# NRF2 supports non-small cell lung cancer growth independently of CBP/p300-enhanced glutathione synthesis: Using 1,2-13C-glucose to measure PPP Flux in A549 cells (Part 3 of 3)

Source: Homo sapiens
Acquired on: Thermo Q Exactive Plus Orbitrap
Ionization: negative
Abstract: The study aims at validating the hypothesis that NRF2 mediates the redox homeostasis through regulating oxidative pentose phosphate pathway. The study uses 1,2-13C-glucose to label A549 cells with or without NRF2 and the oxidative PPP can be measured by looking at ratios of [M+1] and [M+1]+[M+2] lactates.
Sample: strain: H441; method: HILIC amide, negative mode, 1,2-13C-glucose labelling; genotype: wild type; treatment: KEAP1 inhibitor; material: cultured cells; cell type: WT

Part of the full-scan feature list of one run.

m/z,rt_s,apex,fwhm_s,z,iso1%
136.023,299,9.4e5,2,-,-
128.034,299,3.9e5,6,-,-
125.899,299,3.4e5,6,-,-
372.040,299,3.2e5,3,-,-
127.000,299,3.6e6,5,-,-
132.029,299,2.5e6,1,-,-
91.030,299,1.3e6,6,1,8
275.089,299,1.0e6,2,1,13
211.005,299,4.1e5,3,-,-
145.013,300,5.0e5,4,-,-
219.014,300,6.7e5,4,-,-
222.015,300,4.6e5,4,-,-
237.989,300,4.5e5,3,-,-
132.029,300,3.5e6,1,1,5
289.033,300,3.1e6,3,1,15
204.014,300,2.7e6,2,1,9
291.040,300,1.9e6,2,1,28
149.008,300,7.3e5,4,-,-
402.995,300,5.1e5,4,-,-
249.977,300,4.7e5,124,-,-
133.062,300,4.3e5,1,-,-
136.023,300,8.7e5,2,-,-
160.024,300,6.9e5,2,-,-
210.991,301,1.8e6,3,-,-
287.025,301,5.5e5,3,-,-
117.009,301,5.0e5,1,-,-
406.062,301,3.6e5,2,-,-
254.982,301,3.4e5,3,-,-
555.083,301,3.4e5,2,-,-
157.013,301,3.3e5,3,-,-
195.992,301,3.3e6,2,1,6
363.020,301,3.2e6,3,-,-
96.959,301,2.5e6,1,-,-
224.971,301,2.3e6,3,1,7
101.023,301,7.3e5,29,-,-
322.054,301,6.4e5,3,1,35
553.075,301,5.3e5,2,-,-
531.093,301,4.6e6,2,-,-
264.039,301,4.0e6,3,-,-
261.029,301,3.6e6,3,1,6
347.046,301,1.2e6,3,-,-
530.090,301,7.4e5,2,-,-
203.014,301,7.3e5,3,-,-
152.985,301,5.6e5,3,-,-
451.036,301,5.4e5,2,-,-
259.023,301,5.0e5,3,-,-
527.079,301,4.7e5,2,-,-
162.968,301,3.8e5,3,-,-
453.043,301,3.6e5,3,-,-
140.986,301,3.2e5,3,-,-
154.965,301,3.5e6,2,1,3
355.038,301,1.2e6,3,-,-
364.968,301,9.4e5,3,1,14
241.994,301,3.5e5,2,-,-
170.009,301,3.2e5,2,-,-
91.030,302,1.3e6,2,-,-
385.002,302,6.6e5,3,-,-
261.073,302,1.8e6,2,1,12
133.063,302,4.7e5,3,-,-
262.021,302,4.5e5,2,-,-
304.553,302,7.4e5,3,2,20
114.935,302,7.3e5,1,-,-
610.114,302,5.7e5,3,1,32
234.025,302,4.9e5,2,-,-
155.001,303,2.8e6,5,-,-
61.987,303,1.5e6,9,-,-
136.023,303,8.7e5,3,-,-
233.030,303,3.2e5,2,-,-
91.030,303,1.2e6,1,-,-
74.024,303,4.6e5,92,-,-
105.037,303,4.5e5,8,-,-
134.046,304,2.3e6,4,-,-
65.013,304,1.1e6,31,-,-
113.034,304,5.6e5,3,-,-
89.023,304,3.2e6,3,-,-
229.046,304,3.0e6,2,1,10
243.895,304,5.6e5,1,-,-
155.915,304,3.8e5,2,-,-
196.976,304,4.9e6,2,1,5
200.965,304,3.6e5,2,-,-
319.044,304,1.2e6,2,-,-
320.047,304,4.3e5,2,-,-
189.003,305,3.5e5,4,-,-
505.989,305,4.6e6,9,-,-
165.040,305,7.5e5,4,-,-
225.999,305,4.0e5,2,-,-
229.031,305,3.9e5,6,-,-
323.057,305,3.3e5,2,-,-
182.009,305,3.2e5,2,-,-
122.984,305,4.4e6,4,-,-
435.557,305,2.2e6,3,2,75
344.024,305,1.9e6,4,-,-
225.064,305,1.8e6,3,1,10
72.992,305,9.7e5,3,-,-
463.102,305,8.4e5,3,-,-
594.197,305,6.9e5,3,-,-
243.077,305,6.1e5,4,-,-
289.115,305,6.0e5,2,-,-
134.046,306,2.4e6,3,-,-
71.013,306,2.0e6,4,1,9
429.032,306,7.2e5,5,-,-
196.054,306,6.4e5,5,-,-
791.279,306,6.2e5,2,-,-
351.109,306,3.5e5,3,-,-
608.213,306,4.7e6,3,1,21
197.057,306,4.5e6,5,1,6
506.992,306,3.3e6,9,-,-
426.023,306,2.6e6,5,-,-
135.029,306,1.6e6,4,1,10
427.026,306,1.6e6,5,-,-
344.525,306,1.5e6,4,2,62
262.025,306,1.3e6,4,-,-
428.029,306,1.2e6,5,-,-
527.090,306,1.1e6,3,2,75
411.131,306,1.1e6,3,1,18
346.030,306,8.4e5,3,-,-
430.036,306,6.4e5,5,-,-
646.168,306,5.0e5,4,-,-
689.055,306,4.8e5,4,-,-
60.520,306,4.6e5,4,-,-
281.039,306,4.5e5,4,-,-
272.054,306,3.9e5,6,-,-
202.951,306,3.6e5,3,-,-
195.050,306,2.1e6,5,-,-
166.043,306,8.7e5,4,1,17
324.083,306,7.4e5,6,-,-
169.039,306,5.1e5,3,-,-
510.002,306,1.2e6,8,1,13
345.529,306,6.9e5,3,-,-
218.035,306,4.7e5,4,-,-
618.623,306,3.7e5,3,2,113
125.899,306,3.2e5,5,-,-
91.030,307,1.5e6,3,-,-
508.999,307,1.3e6,8,-,-
132.963,307,9.4e5,2,-,-
273.002,307,8.3e5,3,-,-
290.556,307,6.1e5,2,-,-
275.009,307,5.0e5,3,-,-
507.995,307,1.9e6,9,-,-
259.023,307,1.3e6,3,-,-
320.063,307,5.0e5,3,-,-
472.076,308,6.9e5,2,2,46
259.141,308,4.4e5,4,-,-
302.052,308,3.6e5,3,-,-
564.612,308,3.2e5,2,1,43
563.609,308,3.2e5,2,2,54
381.547,308,1.9e6,2,2,49
380.543,308,1.8e6,2,2,36
323.029,308,9.0e5,2,-,-
473.079,308,8.4e5,2,2,35
291.017,308,6.0e5,2,-,-
133.063,308,5.8e5,3,-,-
242.203,308,3.6e5,3,-,-
474.083,308,3.5e5,1,-,-
168.113,308,3.5e5,3,-,-
406.005,308,3.2e5,2,-,-
402.995,308,4.1e6,2,-,-
289.010,308,1.6e6,2,2,30
290.013,308,1.6e6,2,2,55
115.030,308,1.4e6,2,1,15
113.023,308,1.1e6,2,1,11
175.024,308,7.5e5,2,1,15
405.002,308,5.9e5,2,-,-
291.518,308,3.8e5,2,-,-
579.028,308,4.2e6,2,1,24
581.034,308,4.2e6,2,1,40
583.041,308,1.3e6,2,-,-
177.031,308,8.4e5,2,-,-
584.044,308,8.2e5,2,-,-
585.047,308,6.1e5,2,1,34
349.054,308,5.2e5,2,-,-
301.004,308,4.4e5,2,2,51
300.001,308,4.0e5,2,-,-
353.068,308,3.6e5,2,-,-
351.061,308,3.6e5,3,-,-
88.039,309,2.2e6,7,-,-
91.030,309,1.3e6,3,-,-
174.988,309,3.5e6,2,1,8
89.023,310,3.0e6,3,-,-
422.088,310,3.6e6,2,1,18
60.992,310,2.7e6,1,-,-
87.008,310,5.9e5,9,-,-
60.992,311,2.6e6,3,-,-
243.895,311,3.3e5,6,-,-
132.964,311,4.9e5,3,-,-
155.001,311,2.5e6,6,-,-
91.030,311,1.3e6,2,-,-
127.000,311,2.5e6,4,1,5
485.972,312,1.1e6,5,-,-
405.002,312,8.1e5,5,-,-
406.005,312,4.8e5,4,-,-
407.009,312,4.3e5,4,-,-
482.962,312,4.2e6,4,-,-
483.965,312,2.4e6,4,-,-
484.968,312,1.5e6,4,-,-
114.055,312,1.4e6,8,-,-
130.086,312,1.2e6,13,-,-
486.975,312,1.0e6,5,1,22
403.999,312,9.6e5,6,-,-
240.966,312,9.4e5,2,-,-
